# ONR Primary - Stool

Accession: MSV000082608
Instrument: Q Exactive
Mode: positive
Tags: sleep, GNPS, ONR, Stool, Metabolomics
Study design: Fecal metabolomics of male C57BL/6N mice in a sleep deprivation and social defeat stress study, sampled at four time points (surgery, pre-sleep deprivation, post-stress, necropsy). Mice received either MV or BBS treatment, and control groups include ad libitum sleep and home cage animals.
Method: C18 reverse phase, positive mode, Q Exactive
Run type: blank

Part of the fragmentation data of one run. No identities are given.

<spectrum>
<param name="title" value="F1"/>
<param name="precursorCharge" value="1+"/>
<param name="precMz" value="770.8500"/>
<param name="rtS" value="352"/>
<x>90.977 134.873 158.964 226.952 282.708 294.937 362.927 432.304 440.750 475.049</x>
<rel_int>46.9 1.8 58.1 100.0 1.9 2.6 11.8 2.0 1.8 2.2</rel_int>
</spectrum>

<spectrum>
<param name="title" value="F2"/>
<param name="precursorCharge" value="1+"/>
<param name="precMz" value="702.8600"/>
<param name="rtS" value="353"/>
<x>90.977 158.964 192.029 226.952 362.926</x>
<rel_int>60.4 71.6 5.7 100.0 5.6</rel_int>
</spectrum>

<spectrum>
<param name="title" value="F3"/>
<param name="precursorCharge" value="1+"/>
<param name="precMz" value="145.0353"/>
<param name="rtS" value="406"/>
<x>62.929 78.997 84.960 97.008 102.970 103.955 104.009 120.981 121.966 122.019</x>
<rel_int>4.3 2.3 31.9 8.2 5.1 2.5 2.1 2.1 21.9 100.0</rel_int>
</spectrum>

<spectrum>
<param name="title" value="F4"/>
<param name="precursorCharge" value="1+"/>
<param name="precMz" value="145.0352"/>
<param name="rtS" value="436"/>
<x>84.960 85.963 97.008 102.970 104.009 120.981 121.966 122.019 126.955 145.035</x>
<rel_int>50.8 1.3 7.8 10.9 2.8 3.6 10.9 100.0 2.5 2.2</rel_int>
</spectrum>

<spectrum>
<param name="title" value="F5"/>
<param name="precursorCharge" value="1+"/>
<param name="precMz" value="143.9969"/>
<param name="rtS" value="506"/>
<x>56.965 78.997 84.960 97.008 102.013 102.970 120.024 120.981 121.966 122.019</x>
<rel_int>2.0 1.7 100.0 10.1 2.0 17.7 24.5 5.6 3.6 38.7</rel_int>
</spectrum>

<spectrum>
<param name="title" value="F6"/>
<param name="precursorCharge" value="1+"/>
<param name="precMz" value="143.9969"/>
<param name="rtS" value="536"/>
<x>78.997 84.960 97.008 102.013 102.970 120.024 120.981 121.966 122.019 125.986</x>
<rel_int>2.7 100.0 9.7 2.8 20.5 26.3 6.5 2.3 41.0 2.2</rel_int>
</spectrum>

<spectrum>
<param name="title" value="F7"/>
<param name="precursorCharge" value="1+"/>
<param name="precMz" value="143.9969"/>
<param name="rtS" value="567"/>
<x>56.965 78.997 84.960 97.008 102.970 120.024 120.981 121.966 122.019 143.997</x>
<rel_int>2.0 2.1 100.0 9.5 18.7 24.4 6.3 2.9 36.9 2.0</rel_int>
</spectrum>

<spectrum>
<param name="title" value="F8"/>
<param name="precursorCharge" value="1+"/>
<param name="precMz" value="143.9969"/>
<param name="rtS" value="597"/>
<x>60.958 79.018 84.960 88.023 97.008 102.970 120.024 120.981 121.966 122.019</x>
<rel_int>5.9 18.2 96.0 8.4 21.9 19.4 46.6 5.9 30.4 100.0</rel_int>
</spectrum>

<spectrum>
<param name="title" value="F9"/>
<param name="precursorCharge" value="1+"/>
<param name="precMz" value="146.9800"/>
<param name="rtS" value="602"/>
<x>64.928 64.955 105.954 119.085 122.019 123.964 124.015 128.951 130.029 142.026</x>
<rel_int>16.4 4.2 11.3 5.3 5.9 100.0 47.1 6.2 11.6 4.9</rel_int>
</spectrum>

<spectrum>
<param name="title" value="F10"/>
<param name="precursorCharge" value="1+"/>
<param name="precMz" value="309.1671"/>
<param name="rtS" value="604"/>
<x>71.999 147.863 186.187 217.062 245.070 268.016 309.167</x>
<rel_int>6.1 5.9 7.0 6.3 24.1 6.3 100.0</rel_int>
</spectrum>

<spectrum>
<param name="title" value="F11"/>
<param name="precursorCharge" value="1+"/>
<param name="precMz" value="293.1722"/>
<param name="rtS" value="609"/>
<x>112.102 229.075 293.171</x>
<rel_int>4.9 13.5 100.0</rel_int>
</spectrum>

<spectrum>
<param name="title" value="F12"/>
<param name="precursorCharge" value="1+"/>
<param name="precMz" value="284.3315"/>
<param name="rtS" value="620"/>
<x>55.553 58.599 60.181 75.730 91.544 107.747 240.233 284.331</x>
<rel_int>3.6 3.0 3.3 3.7 3.5 3.7 13.3 100.0</rel_int>
</spectrum>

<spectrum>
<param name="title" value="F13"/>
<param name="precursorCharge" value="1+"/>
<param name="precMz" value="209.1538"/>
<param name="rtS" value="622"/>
<x>57.070 84.960 117.960 126.957 135.970 144.968 167.987 185.997 193.122 209.154</x>
<rel_int>3.1 4.4 35.4 3.4 12.5 2.8 1.5 3.0 6.5 100.0</rel_int>
</spectrum>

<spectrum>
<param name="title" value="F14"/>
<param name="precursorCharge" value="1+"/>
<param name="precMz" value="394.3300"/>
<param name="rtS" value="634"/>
<x>53.977 57.070 62.995 70.065 254.144 329.178 394.332</x>
<rel_int>4.1 5.6 5.0 4.9 7.0 7.1 100.0</rel_int>
</spectrum>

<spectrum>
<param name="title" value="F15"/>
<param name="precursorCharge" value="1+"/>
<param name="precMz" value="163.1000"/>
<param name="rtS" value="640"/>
<x>71.941 72.937 90.948 100.024 105.034 112.967 113.964 122.071 131.974 163.098</x>
<rel_int>5.5 33.8 13.8 11.0 60.8 10.2 100.0 10.3 43.0 44.6</rel_int>
</spectrum>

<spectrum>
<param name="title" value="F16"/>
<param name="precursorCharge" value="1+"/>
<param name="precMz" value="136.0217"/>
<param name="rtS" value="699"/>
<x>54.034 70.942 88.952 94.065 95.061 101.932 107.086 111.969 126.128 136.022</x>
<rel_int>3.8 2.1 2.2 4.5 2.6 2.7 2.4 3.2 2.2 100.0</rel_int>
</spectrum>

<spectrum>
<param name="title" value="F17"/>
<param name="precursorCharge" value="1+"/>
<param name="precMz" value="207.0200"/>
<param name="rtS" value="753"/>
<x>84.960 115.964 116.972 133.975 138.981 156.991 165.114 165.990 166.098 184.002</x>
<rel_int>4.1 100.0 5.7 26.8 1.5 5.1 5.7 6.0 1.6 10.6</rel_int>
</spectrum>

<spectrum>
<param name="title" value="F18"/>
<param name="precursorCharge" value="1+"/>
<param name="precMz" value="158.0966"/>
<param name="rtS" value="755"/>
<x>57.071 67.036 71.005 76.934 79.066 102.091 117.960 134.987 135.970 158.097</x>
<rel_int>4.1 2.3 2.3 3.3 2.3 25.2 14.6 2.6 3.7 100.0</rel_int>
</spectrum>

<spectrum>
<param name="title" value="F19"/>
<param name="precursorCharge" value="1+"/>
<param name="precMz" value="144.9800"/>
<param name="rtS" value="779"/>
<x>62.930 80.940 103.956 120.965 121.966 144.982</x>
<rel_int>22.4 1.4 10.0 2.7 100.0 6.2</rel_int>
</spectrum>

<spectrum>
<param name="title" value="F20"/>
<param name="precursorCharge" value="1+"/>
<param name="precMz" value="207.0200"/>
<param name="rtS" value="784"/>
<x>84.960 115.964 116.972 133.975 142.975 156.991 165.114 165.991 166.098 184.002</x>
<rel_int>1.3 100.0 5.1 28.6 1.4 4.7 5.2 7.3 1.3 12.9</rel_int>
</spectrum>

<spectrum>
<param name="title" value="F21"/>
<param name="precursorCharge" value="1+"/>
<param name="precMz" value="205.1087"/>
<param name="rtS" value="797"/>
<x>84.960 115.964 116.973 133.975 143.997 156.991 165.114 165.991 166.097 184.002</x>
<rel_int>9.3 100.0 4.6 28.9 2.5 4.7 5.8 7.5 3.0 10.1</rel_int>
</spectrum>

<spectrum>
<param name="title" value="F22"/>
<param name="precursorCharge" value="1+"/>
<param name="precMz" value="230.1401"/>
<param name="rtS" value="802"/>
<x>127.888 148.087 189.114 200.820 230.142</x>
<rel_int>6.2 33.7 10.5 6.0 100.0</rel_int>
</spectrum>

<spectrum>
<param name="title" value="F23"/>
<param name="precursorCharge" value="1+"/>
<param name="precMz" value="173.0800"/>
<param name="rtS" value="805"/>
<x>59.050 89.071 118.968 173.081</x>
<rel_int>6.4 4.5 5.2 100.0</rel_int>
</spectrum>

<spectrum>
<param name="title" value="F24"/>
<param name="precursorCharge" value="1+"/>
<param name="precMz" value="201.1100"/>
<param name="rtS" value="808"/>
<x>77.004 114.956 115.964 117.960 167.965 178.003</x>
<rel_int>49.4 79.8 58.3 81.8 41.4 100.0</rel_int>
</spectrum>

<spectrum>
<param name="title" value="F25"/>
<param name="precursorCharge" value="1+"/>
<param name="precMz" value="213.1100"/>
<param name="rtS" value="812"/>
<x>83.086 88.076 140.948 184.127 213.113</x>
<rel_int>6.5 6.2 5.2 6.3 100.0</rel_int>
</spectrum>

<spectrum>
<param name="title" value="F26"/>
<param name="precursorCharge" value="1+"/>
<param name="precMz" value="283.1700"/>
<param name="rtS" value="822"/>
<x>89.060 103.997 115.904 133.085 208.885 231.900 236.878</x>
<rel_int>100.0 4.1 4.0 32.3 5.6 18.8 7.0</rel_int>
</spectrum>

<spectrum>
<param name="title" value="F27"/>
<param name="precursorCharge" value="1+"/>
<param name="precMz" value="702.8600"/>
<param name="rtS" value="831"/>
<x>90.977 91.909 128.093 158.964 226.952 294.939 360.794 362.927 395.793 623.172</x>
<rel_int>50.4 1.2 1.1 56.2 100.0 4.5 1.3 11.5 1.1 1.3</rel_int>
</spectrum>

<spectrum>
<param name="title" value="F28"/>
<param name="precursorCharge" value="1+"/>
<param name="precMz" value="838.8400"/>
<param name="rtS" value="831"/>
<x>90.977 158.964 226.952 240.906 294.939 362.924 430.914 486.524 517.797 756.411</x>
<rel_int>37.9 54.7 100.0 1.9 2.4 14.2 10.7 2.2 2.0 2.0</rel_int>
</spectrum>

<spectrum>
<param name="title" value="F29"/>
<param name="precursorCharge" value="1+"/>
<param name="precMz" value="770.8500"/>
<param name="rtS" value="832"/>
<x>90.977 158.964 217.166 226.952 249.971 362.927 461.793 552.917 683.520 713.048</x>
<rel_int>52.6 59.4 2.6 100.0 2.6 12.6 2.3 2.9 2.6 2.5</rel_int>
</spectrum>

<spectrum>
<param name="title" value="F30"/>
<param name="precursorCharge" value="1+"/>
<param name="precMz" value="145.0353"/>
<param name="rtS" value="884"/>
<x>62.929 84.960 85.963 97.008 102.970 104.008 121.966 122.019 123.023 145.035</x>
<rel_int>3.1 26.4 1.7 8.9 5.2 2.4 18.3 100.0 1.8 3.0</rel_int>
</spectrum>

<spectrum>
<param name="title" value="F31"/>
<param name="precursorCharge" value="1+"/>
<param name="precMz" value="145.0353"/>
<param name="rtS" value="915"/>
<x>78.997 84.960 97.008 102.970 104.009 120.980 121.966 122.019 126.955 145.035</x>
<rel_int>1.2 50.2 9.5 10.1 1.3 2.4 8.1 100.0 1.2 2.4</rel_int>
</spectrum>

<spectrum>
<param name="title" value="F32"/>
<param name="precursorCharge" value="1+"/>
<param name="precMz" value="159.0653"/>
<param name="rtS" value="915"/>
<x>55.935 57.034 72.937 76.933 90.948 113.964 117.959 128.951 131.974 135.970</x>
<rel_int>31.3 22.1 76.9 18.3 45.2 100.0 42.4 27.1 58.1 21.3</rel_int>
</spectrum>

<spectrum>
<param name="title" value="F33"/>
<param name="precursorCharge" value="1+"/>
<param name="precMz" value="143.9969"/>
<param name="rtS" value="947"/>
<x>78.997 84.960 97.008 102.948 102.970 120.024 120.981 121.966 122.019 143.997</x>
<rel_int>2.9 100.0 8.8 1.8 18.0 26.0 6.9 3.8 37.7 2.0</rel_int>
</spectrum>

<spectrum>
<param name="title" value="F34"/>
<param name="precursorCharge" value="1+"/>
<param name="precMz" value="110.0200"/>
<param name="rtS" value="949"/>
<x>67.055 69.045 69.935 72.937 77.999 81.070 87.004 90.948 96.009 105.003</x>
<rel_int>4.3 3.3 2.9 11.0 6.5 3.2 100.0 3.2 6.5 3.8</rel_int>
</spectrum>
